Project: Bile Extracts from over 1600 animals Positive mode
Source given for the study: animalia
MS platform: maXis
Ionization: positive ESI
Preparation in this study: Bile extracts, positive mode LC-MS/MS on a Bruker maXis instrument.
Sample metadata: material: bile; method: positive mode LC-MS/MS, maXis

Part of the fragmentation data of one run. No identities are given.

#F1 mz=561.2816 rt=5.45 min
# MZ,Abundance
125.099,1
142.938,46
144.931,3
148.002,3
160.946,2
184.067,4
185.131,1
255.202,1
330.173,1
365.319,3
366.321,2
382.262,1
403.305,2
441.169,2
441.297,2
441.334,4
459.330,2
460.322,2
528.314,3
555.267,1
559.233,3
561.282,100

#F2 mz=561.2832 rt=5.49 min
# MZ,Abundance
121.007,1
142.937,71
144.926,2
148.009,4
177.177,1
184.070,3
255.206,2
288.099,1
305.062,1
365.306,2
366.326,2
380.172,1
434.161,1
441.293,2
441.330,5
442.332,2
459.352,2
528.311,2
558.253,1
559.262,4
559.325,2
561.282,100

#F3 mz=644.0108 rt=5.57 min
# MZ,Abundance
122.058,10
140.072,11
149.060,100
152.070,10
170.081,4
188.089,25
189.093,7
315.123,8
337.104,8
337.222,4
337.275,33
338.276,26
339.280,6
465.342,5
539.294,6
556.297,7
557.296,5
557.310,6
573.271,4
641.305,4
641.361,6
642.394,4

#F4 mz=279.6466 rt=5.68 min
# MZ,Abundance
104.103,15
105.113,6
123.110,7
124.999,23
136.916,6
137.056,7
143.004,6
165.006,7
166.064,7
181.018,16
184.073,100
187.153,8
190.959,11
205.095,8
216.981,20
218.095,6
228.982,11
240.100,37
241.112,6
246.992,7
247.097,6
263.158,5

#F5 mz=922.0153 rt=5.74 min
# MZ,Abundance
104.105,40
105.112,10
146.984,5
184.074,13
185.079,5
361.276,5
411.880,4
471.237,5
483.253,31
484.244,13
520.237,6
520.345,15
521.355,7
542.249,5
542.322,41
543.344,11
789.719,4
789.935,6
791.010,4
922.013,100

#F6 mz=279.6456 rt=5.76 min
# MZ,Abundance
104.106,27
112.989,9
124.998,15
131.000,8
149.010,20
154.936,5
163.016,5
167.024,11
172.951,7
181.023,8
184.072,100
185.076,10
190.965,9
198.964,7
210.966,6
216.976,21
228.976,22
240.100,18
244.029,8
246.989,9
254.994,4
258.033,6

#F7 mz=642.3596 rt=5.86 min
# MZ,Abundance
122.060,7
134.060,5
140.068,6
152.069,14
170.080,6
188.091,49
189.095,6
206.102,9
220.002,2
220.036,8
276.057,2
294.072,9
339.193,2
339.288,100
340.291,24
341.287,3
540.310,10
541.313,4
558.317,14
559.324,5
606.338,3
607.348,2

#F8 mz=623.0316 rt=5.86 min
# MZ,Abundance
247.933,5
287.946,7
289.948,7
331.953,17
333.946,5
351.962,9
354.938,5
373.968,6
391.978,5
393.966,19
395.961,6
413.980,14
415.971,16
455.990,16
457.981,9
475.997,26
477.991,49
478.991,6
540.006,100
541.007,10
558.019,34
623.034,100

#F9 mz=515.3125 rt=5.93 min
# MZ,Abundance
104.106,37
146.981,14
184.073,3
216.976,1
240.095,1
312.286,2
313.271,18
314.275,1
415.214,2
459.092,1
459.246,100
460.247,7
478.328,4
479.329,1

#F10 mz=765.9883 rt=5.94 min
# MZ,Abundance
104.105,49
105.109,2
184.073,13
185.072,2
313.282,2
429.124,2
459.247,51
460.249,9
461.258,3
478.323,4
496.338,11
497.352,6
510.347,2
516.318,2
518.317,100
519.319,27
520.264,2
520.337,5
520.390,2
521.326,2
545.300,2
632.264,2

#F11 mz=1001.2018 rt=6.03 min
# MZ,Abundance
104.073,2
104.106,18
184.031,1
184.073,38
185.082,1
258.110,1
339.294,1
349.061,1
482.358,13
483.343,2
483.372,3
485.268,6
504.341,5
505.359,2
518.312,3
522.352,100
523.249,1
523.361,25
524.314,2
524.364,5
544.340,11
545.335,5

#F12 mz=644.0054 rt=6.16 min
# MZ,Abundance
95.041,4
122.058,9
134.064,6
152.073,12
170.080,5
184.076,4
188.086,18
206.095,4
220.036,11
276.062,5
294.071,6
304.089,5
317.210,6
341.304,100
342.307,17
343.308,5
346.187,4
365.140,4
471.291,5
542.317,7
560.337,13
644.013,8

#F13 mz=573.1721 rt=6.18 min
# MZ,Abundance
97.101,1
104.107,3
105.115,1
149.062,2
150.066,1
184.019,1
184.072,13
185.075,1
190.084,1
227.198,1
233.079,7
234.087,1
265.088,1
365.133,2
381.091,5
382.099,2
389.254,1
451.136,3
460.256,1
485.115,1
511.274,1
573.172,100

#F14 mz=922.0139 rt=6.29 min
# MZ,Abundance
104.104,56
146.985,39
165.126,32
184.072,100
240.099,32
339.267,37
365.141,47
487.294,41
509.257,38
546.350,57
677.966,42

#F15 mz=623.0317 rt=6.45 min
# MZ,Abundance
184.073,9
269.934,6
289.936,9
290.927,5
291.944,6
311.952,5
329.956,5
331.959,12
333.948,5
351.961,11
393.966,25
395.964,6
413.980,11
415.973,15
455.984,24
457.979,7
475.991,27
477.990,35
540.006,100
541.008,15
558.019,29
623.032,88

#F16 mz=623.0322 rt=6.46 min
# MZ,Abundance
184.072,8
274.936,5
287.949,8
289.941,11
290.926,6
331.955,16
333.952,5
351.957,7
373.956,7
393.968,25
395.959,6
413.976,18
415.973,15
455.989,22
457.981,6
475.993,24
477.990,42
478.979,6
540.005,100
541.011,13
558.018,31
623.030,92

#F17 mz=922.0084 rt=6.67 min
# MZ,Abundance
133.082,5
155.080,6
184.045,6
184.075,10
258.140,5
261.092,5
301.150,23
310.229,5
487.293,6
513.206,5
532.314,5
578.299,5
620.249,6
621.298,6
654.802,5
677.968,5
920.470,6
922.021,100

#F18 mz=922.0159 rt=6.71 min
# MZ,Abundance
184.068,12
210.147,5
223.143,5
264.240,5
301.138,9
303.047,6
309.245,5
315.968,6
321.236,5
335.105,5
342.308,5
361.290,5
457.184,5
491.340,5
623.324,7
778.271,6
790.003,5
919.888,6
922.016,100

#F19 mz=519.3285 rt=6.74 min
# MZ,Abundance
104.105,18
121.094,6
151.102,5
161.138,5
184.026,6
184.073,100
185.068,5
189.158,6
191.174,7
199.142,5
201.159,11
203.179,7
215.177,5
239.147,5
313.191,5
381.286,5
386.226,5
415.250,6
459.247,9
460.258,7
479.308,5
501.257,5

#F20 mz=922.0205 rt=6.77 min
# MZ,Abundance
104.111,7
184.077,11
194.997,4
283.009,5
283.133,5
301.133,16
421.229,6
617.379,4
623.281,5
633.297,4
633.377,9
633.427,14
683.178,5
788.603,5
789.988,5
922.028,100

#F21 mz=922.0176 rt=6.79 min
# MZ,Abundance
114.051,4
134.999,5
147.113,5
171.025,5
184.074,18
199.080,6
261.193,5
275.195,4
283.032,5
302.140,6
467.207,5
504.200,5
639.302,5
677.950,4
678.966,5
726.393,5
920.500,5
922.012,100

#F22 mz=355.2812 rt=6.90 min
# MZ,Abundance
97.107,4
105.068,4
109.087,9
115.056,4
119.089,7
121.100,7
123.114,7
133.066,6
133.097,4
135.116,7
137.124,5
147.117,10
161.136,11
175.148,6
182.017,4
196.178,3
245.218,7
263.223,8
285.159,4
303.164,4
303.191,7
355.277,100

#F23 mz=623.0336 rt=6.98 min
# MZ,Abundance
125.992,6
289.945,6
292.927,5
331.946,8
333.952,4
351.958,7
353.953,5
371.966,5
393.972,22
413.976,14
415.973,15
455.985,23
457.983,6
475.995,19
477.916,5
477.993,35
478.990,5
540.005,100
541.008,12
558.016,34
559.023,5
623.030,94

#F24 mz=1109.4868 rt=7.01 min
# MZ,Abundance
147.080,1
184.074,1
273.028,56
274.032,9
275.034,2
291.041,4
314.029,1
317.198,2
367.244,1
385.036,3
385.152,100
386.070,2
386.155,23
387.122,2
387.160,2
403.166,2
426.180,3
427.185,1
583.108,1

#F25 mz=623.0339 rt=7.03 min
# MZ,Abundance
269.935,5
289.941,9
309.952,5
311.945,4
331.951,14
351.958,11
373.953,5
393.967,25
411.981,5
413.975,15
415.973,16
455.990,17
457.991,6
475.994,19
477.990,33
478.977,5
479.001,5
540.008,100
541.011,11
558.017,35
559.022,5
623.032,93

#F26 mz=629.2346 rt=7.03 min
# MZ,Abundance
163.078,2
184.072,2
185.062,3
189.017,4
243.099,2
261.110,74
262.108,4
273.025,3
287.091,5
288.090,2
301.139,3
353.245,2
385.090,2
385.156,3
409.118,42
410.077,2
410.122,10
411.119,2
507.204,20
508.211,6
509.209,2
629.238,100

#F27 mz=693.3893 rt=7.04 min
# MZ,Abundance
135.117,3
154.083,3
184.072,17
197.100,3
251.037,8
273.028,21
273.082,3
331.141,6
331.221,100
332.226,24
333.227,9
335.258,10
337.281,3
343.221,5
348.209,3
351.288,3
365.133,3
385.152,6
403.176,2
439.318,3
512.443,3
691.430,3

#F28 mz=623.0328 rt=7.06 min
# MZ,Abundance
163.073,7
247.935,6
269.929,7
289.946,7
290.927,6
291.944,8
331.952,18
351.959,13
353.953,7
393.968,27
395.960,7
413.977,20
415.973,18
455.987,20
457.982,13
475.995,27
477.985,56
478.989,12
540.005,99
541.010,18
558.021,33
623.030,100

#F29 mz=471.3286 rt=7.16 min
# MZ,Abundance
140.067,7
145.101,3
149.028,4
161.128,3
184.075,4
189.115,4
211.107,3
229.188,4
247.099,3
275.063,5
275.111,39
276.117,6
295.199,3
297.223,4
349.289,3
413.316,15
454.349,3
456.333,3
471.333,100

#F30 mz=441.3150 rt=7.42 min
# MZ,Abundance
95.082,9
98.981,8
109.101,4
112.123,4
113.086,4
122.099,4
145.104,7
155.008,12
173.065,4
177.165,4
203.180,4
215.078,4
229.168,4
231.087,15
233.120,5
251.178,5
341.297,12
369.357,4
383.245,4
441.314,100

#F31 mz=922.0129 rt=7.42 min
# MZ,Abundance
97.062,7
129.051,5
182.106,5
184.041,5
184.071,15
206.053,5
206.882,5
286.216,5
301.148,7
426.314,5
446.909,5
457.280,5
505.131,6
531.239,5
541.284,5
893.672,5
922.017,100

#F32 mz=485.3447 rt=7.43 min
# MZ,Abundance
98.074,4
135.110,3
149.129,3
161.131,3
175.143,3
185.075,3
185.102,3
187.148,4
202.103,3
217.077,3
217.101,4
217.164,3
275.109,48
276.114,5
277.104,3
369.281,3
369.350,4
427.294,3
427.343,6
443.318,3
465.230,4
485.343,100

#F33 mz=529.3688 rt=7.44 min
# MZ,Abundance
156.103,5
162.114,11
163.108,5
184.073,18
192.004,6
195.006,7
218.927,5
247.100,5
261.129,14
319.134,75
320.136,10
321.123,5
341.270,5
341.294,5
370.361,5
461.249,8
471.358,10
527.332,8
529.371,100

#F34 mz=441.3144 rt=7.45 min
# MZ,Abundance
98.985,3
107.072,3
123.114,3
155.010,4
174.147,3
177.127,3
177.167,3
201.156,2
227.181,3
231.082,15
341.279,4
341.305,6
383.277,4
385.821,3
399.776,2
439.757,2
441.314,100

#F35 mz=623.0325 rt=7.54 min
# MZ,Abundance
125.990,6
184.071,6
289.940,11
290.009,5
329.957,6
331.951,13
351.962,8
353.962,6
354.940,5
393.969,29
413.973,12
415.972,19
455.991,21
457.985,8
475.992,29
477.991,36
478.990,6
539.908,8
540.007,100
541.006,12
558.023,32
623.029,88

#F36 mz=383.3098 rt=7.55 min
# MZ,Abundance
135.112,5
135.126,6
147.107,7
184.066,6
227.175,6
231.178,6
325.320,5
331.223,7
349.235,5
383.314,100

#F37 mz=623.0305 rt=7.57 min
# MZ,Abundance
125.992,7
287.947,5
289.944,7
290.933,6
331.953,14
351.959,10
373.965,5
393.967,24
395.963,6
413.975,12
415.970,17
455.993,18
457.987,6
475.993,28
477.992,30
478.986,6
539.869,5
540.007,100
541.013,12
558.016,32
559.011,5
623.032,76

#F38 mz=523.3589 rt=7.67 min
# MZ,Abundance
104.102,9
109.104,5
124.986,5
140.072,5
156.175,7
184.074,100
185.081,8
186.093,5
188.100,5
205.072,5
209.074,12
211.096,15
265.119,6
267.108,10
283.267,7
296.232,5
327.228,6
341.310,8
485.292,5
521.293,5
521.343,19
521.377,19

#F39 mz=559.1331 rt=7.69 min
# MZ,Abundance
95.044,56
97.062,73
102.059,49
113.079,62
120.084,49
149.023,49
151.067,54
190.107,81
199.077,67
245.126,67
258.023,49
264.264,54
265.295,53
276.239,55
286.014,100
313.270,51
319.230,48
413.290,50
487.338,50
556.334,56
557.393,56

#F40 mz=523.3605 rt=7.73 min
# MZ,Abundance
98.984,8
104.106,9
109.103,5
137.043,4
141.063,6
184.073,82
185.079,11
211.096,11
254.075,5
297.097,4
298.338,4
341.285,5
341.318,5
521.333,14
523.361,100

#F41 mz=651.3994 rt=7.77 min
# MZ,Abundance
123.109,2
158.959,2
177.122,2
184.064,2
203.055,3
211.102,2
292.060,2
315.233,2
316.210,2
453.361,3
539.391,2
556.351,2
613.399,2
615.261,3
615.425,100
616.323,4
616.421,30
617.430,11
649.318,2
649.389,7
649.441,5
651.397,60

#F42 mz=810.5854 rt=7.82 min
# MZ,Abundance
107.078,3
146.981,15
184.026,5
184.071,100
185.075,9
200.951,4
208.003,4
290.051,3
315.225,3
336.929,4
389.164,3
605.539,6
627.500,6
627.537,12
628.532,7
629.503,3
751.462,4
751.537,7
752.544,5
753.396,3
808.530,4
810.580,5

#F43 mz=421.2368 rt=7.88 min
# MZ,Abundance
98.981,2
146.976,7
155.010,3
158.965,3
189.002,2
196.996,100
198.003,6
203.038,5
215.004,3
221.017,2
221.050,5
309.118,18
310.123,2
321.147,8
327.119,3
376.242,2
403.362,2
421.233,13

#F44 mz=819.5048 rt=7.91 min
# MZ,Abundance
124.999,7
184.072,100
185.083,10
186.080,8
196.962,9
196.996,42
198.977,6
200.954,5
211.069,6
226.948,7
262.921,6
309.116,17
310.125,14
321.142,8
421.178,9
421.245,52
422.225,11
453.331,23
454.310,6
459.360,5
475.313,6
817.517,7

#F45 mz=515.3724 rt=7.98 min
# MZ,Abundance
95.082,17
105.067,15
107.084,14
119.084,15
121.103,17
123.112,18
135.118,27
147.118,40
148.113,17
149.129,18
161.131,45
173.131,27
175.146,21
187.147,56
189.162,30
191.181,100
201.162,17
203.181,18
233.153,20
247.163,17
377.320,16
395.330,28

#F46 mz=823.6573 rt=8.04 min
# MZ,Abundance
146.974,4
184.073,43
186.073,5
329.175,4
401.343,9
421.329,5
423.170,5
423.321,100
423.429,4
424.197,4
424.324,26
425.339,6
441.251,4
441.327,25
442.330,12
443.332,5
464.348,6
467.341,5
639.472,4
639.514,5
763.497,5
821.548,6

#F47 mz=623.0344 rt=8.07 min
# MZ,Abundance
245.933,8
287.938,7
289.943,11
290.935,6
329.245,6
331.955,9
351.956,5
353.956,6
373.967,6
391.951,7
393.970,13
413.970,13
415.973,14
455.988,26
475.998,25
477.987,30
540.006,91
541.007,12
558.015,35
559.007,6
621.448,6
623.036,100

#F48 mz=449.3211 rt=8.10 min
# MZ,Abundance
157.089,7
162.138,4
173.135,4
213.147,5
269.104,6
271.219,5
296.237,5
360.294,7
412.368,5
447.162,5
447.270,11
447.327,44
449.319,100

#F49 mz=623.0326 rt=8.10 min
# MZ,Abundance
125.988,6
206.966,5
269.936,10
289.938,10
290.010,6
290.912,6
291.942,6
309.947,6
331.955,11
351.955,10
393.968,25
413.974,20
415.972,14
455.987,20
457.974,11
475.994,23
477.987,44
540.004,100
541.015,14
558.021,37
620.405,5
623.034,92

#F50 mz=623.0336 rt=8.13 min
# MZ,Abundance
125.994,7
204.973,8
269.928,8
287.939,9
289.940,12
292.932,6
331.952,14
391.973,8
393.965,30
411.966,7
413.961,13
415.975,19
416.956,13
455.992,25
457.985,18
475.995,41
477.990,46
540.005,100
540.975,8
541.012,15
558.010,46
623.033,88

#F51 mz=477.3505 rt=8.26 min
# MZ,Abundance
216.924,4
343.257,3
475.366,4
477.353,100

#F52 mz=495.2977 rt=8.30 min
# MZ,Abundance
109.100,3
163.107,3
184.071,10
184.891,4
221.915,4
455.352,5
492.324,3
492.381,8
493.321,3
493.384,6
495.299,100

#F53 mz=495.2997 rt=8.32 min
# MZ,Abundance
104.103,4
162.077,4
184.072,19
184.888,5
204.151,4
242.851,8
254.281,5
285.326,4
427.330,4
435.283,4
492.277,5
492.390,7
493.242,5
493.372,8
495.301,100

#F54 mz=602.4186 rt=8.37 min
# MZ,Abundance
135.113,5
158.954,5
184.985,6
190.114,8
192.903,5
200.946,14
216.931,12
250.146,5
276.195,24
277.203,6
298.126,5
298.175,40
299.179,9
337.322,6
464.344,7
469.329,13
584.432,10
599.422,6
599.556,8
600.330,6
600.437,6
602.415,100

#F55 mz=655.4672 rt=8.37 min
# MZ,Abundance
135.007,4
153.034,4
158.959,3
225.049,4
233.080,4
236.107,5
243.075,4
244.979,4
319.207,4
321.241,46
322.241,8
541.396,4
619.221,6
619.375,12
619.493,100
620.404,6
620.480,44
621.450,4
621.492,8
652.492,4
653.406,7
653.442,8

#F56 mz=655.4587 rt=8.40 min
# MZ,Abundance
108.083,2
225.106,2
244.974,5
254.869,2
278.076,2
304.242,3
319.256,2
321.237,36
322.241,9
401.297,2
469.310,2
601.474,5
602.458,2
619.343,6
619.485,100
620.389,4
620.489,43
621.510,9
653.372,2
653.418,4
653.465,6
655.451,11

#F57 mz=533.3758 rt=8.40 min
# MZ,Abundance
107.040,3
107.093,2
135.008,2
190.008,2
192.914,2
196.040,2
200.951,9
226.956,3
249.111,4
252.112,2
401.263,4
401.301,4
416.275,2
531.389,4
533.381,100

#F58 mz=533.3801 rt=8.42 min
# MZ,Abundance
134.998,2
135.082,1
147.010,2
162.055,2
200.946,4
249.105,4
362.293,2
515.351,1
531.366,3
533.381,100

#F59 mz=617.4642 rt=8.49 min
# MZ,Abundance
195.101,79
196.107,18
277.217,17
306.201,17
317.209,17
321.236,49
322.248,22
333.139,46
333.168,67
334.163,19
335.141,20
335.222,100
336.212,33
337.237,19
393.953,20
457.977,18
477.350,22
540.006,25
614.463,23
615.276,18
615.425,85
615.478,32

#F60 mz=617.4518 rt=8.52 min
# MZ,Abundance
195.097,100
216.915,16
235.093,16
291.184,27
321.230,47
333.130,16
333.167,90
333.329,16
335.212,74
336.211,33
339.193,16
357.257,27
359.157,19
359.190,23
477.988,16
478.328,16
539.950,20
540.004,30
558.035,20
615.324,21
615.424,99
615.478,61

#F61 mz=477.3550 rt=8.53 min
# MZ,Abundance
135.008,11
256.302,7
307.106,6
437.341,8
474.270,6
474.372,6
475.316,5
477.350,100

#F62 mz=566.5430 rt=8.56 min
# MZ,Abundance
158.963,23
170.975,4
209.111,4
226.950,13
264.160,3
264.268,100
265.268,20
267.245,4
282.247,3
282.278,11
292.271,6
292.299,5
298.171,4
311.290,6
429.301,5
551.532,4
563.366,4
563.416,9
563.506,5
564.466,4
564.514,4
564.566,8

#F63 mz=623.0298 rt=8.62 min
# MZ,Abundance
204.974,7
216.919,8
226.934,8
289.945,10
290.930,14
331.953,17
351.958,16
353.953,7
393.971,33
413.978,13
415.973,17
455.984,21
457.972,7
475.991,37
477.988,37
479.000,8
540.004,100
541.014,10
558.014,38
621.413,8
621.488,9
623.030,72
